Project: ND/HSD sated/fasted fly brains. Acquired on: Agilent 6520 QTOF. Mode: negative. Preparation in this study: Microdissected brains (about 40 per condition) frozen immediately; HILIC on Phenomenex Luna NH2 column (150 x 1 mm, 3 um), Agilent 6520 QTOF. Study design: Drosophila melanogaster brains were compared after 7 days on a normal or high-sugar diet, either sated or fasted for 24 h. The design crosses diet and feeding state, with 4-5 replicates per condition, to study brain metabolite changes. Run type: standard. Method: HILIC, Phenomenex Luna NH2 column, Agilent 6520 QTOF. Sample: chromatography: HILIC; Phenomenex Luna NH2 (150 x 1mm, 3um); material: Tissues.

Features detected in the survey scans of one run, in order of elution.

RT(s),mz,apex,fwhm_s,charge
9,199.171,6.9e2,7,-
9,116.959,6.1e2,7,-
10,281.249,6.0e2,13,-
11,150.935,6.7e2,7,-
15,287.912,1.2e3,8,-
15,194.905,8.7e2,14,-
15,150.938,7.3e2,17,-
15,293.175,5.3e2,10,-
16,241.216,5.1e2,20,-
17,435.079,7.7e2,10,-
17,116.962,7.1e2,35,-
19,294.889,7.8e2,34,-
20,272.880,7.2e2,21,-
21,174.057,6.0e2,19,-
21,141.018,5.7e2,10,-
21,284.264,5.6e2,11,-
22,435.083,6.4e2,26,-
22,119.977,5.8e2,9,-
22,417.076,5.7e2,4,-
23,186.971,9.0e2,15,-
23,139.005,6.5e2,24,-
24,209.064,6.0e2,13,-
25,261.056,9.1e2,16,-
25,209.936,5.2e2,18,-
25,271.086,5.2e2,27,-
26,263.045,6.5e2,11,-
26,311.901,5.9e2,24,-
26,152.932,5.0e2,10,-
28,235.180,9.6e2,22,-
28,335.900,5.4e2,32,-
28,138.935,5.4e2,17,-
29,156.947,9.8e2,12,-
29,263.040,7.7e2,7,-
30,120.039,9.9e2,33,-
30,121.029,7.6e2,29,-
30,114.925,6.7e2,22,-
30,241.219,5.4e2,8,-
31,366.886,7.5e2,23,-
31,281.248,7.0e2,11,-
32,417.073,5.0e2,5,-
33,274.878,6.7e2,13,-
34,186.973,9.3e2,34,-
34,150.939,7.9e2,18,-
34,354.852,6.0e2,26,-
34,827.985,5.4e2,44,-
34,994.032,5.4e2,35,-
35,388.815,7.2e2,20,-
35,194.935,6.2e2,9,-
36,1016.987,8.2e2,60,-
37,274.881,6.3e2,35,-
38,780.026,5.2e2,17,-
40,706.995,6.6e2,75,-
40,312.985,6.4e2,42,-
41,110.976,7.9e2,33,-
42,256.237,7.1e2,38,-
43,114.926,7.0e2,16,-
44,605.997,5.6e2,48,-
44,141.015,5.1e2,6,-
45,156.943,1.1e3,13,-
45,1031.981,7.2e2,13,-
45,335.899,6.1e2,22,-
48,270.881,1.4e3,53,-
48,352.857,1.1e3,75,-
48,286.101,5.2e2,22,-
49,129.093,6.1e2,23,-
49,281.249,5.3e2,30,-
50,199.172,7.8e2,21,-
50,196.902,6.8e2,32,-
52,370.867,1.2e3,21,-
52,156.945,1.0e3,28,-
52,235.181,7.8e2,16,-
52,212.917,7.8e2,8,-
52,435.084,6.5e2,7,-
53,396.867,7.6e2,7,-
53,112.984,7.4e2,13,-
53,139.007,6.2e2,46,-
56,192.903,1.1e3,72,-
56,135.970,6.1e2,50,-
56,141.018,6.1e2,10,-
57,366.886,9.2e2,19,-
57,241.217,5.5e2,55,-
58,263.039,6.8e2,10,-
58,327.012,5.2e2,7,-
60,120.038,8.6e2,29,-
60,212.912,7.7e2,12,-
60,150.936,7.6e2,13,-
60,294.888,6.6e2,51,-
60,968.992,6.3e2,16,-
60,339.029,5.9e2,9,-
61,194.905,9.8e2,71,-
61,194.937,6.7e2,9,-
61,141.016,5.9e2,21,-
63,354.853,5.6e2,55,-
64,235.183,6.1e2,4,-
65,249.022,1.2e3,4,-
65,969.006,6.4e2,7,-
66,435.083,6.9e2,4,-
66,312.987,6.1e2,32,-
67,412.823,6.0e2,7,-
67,417.074,5.1e2,11,-
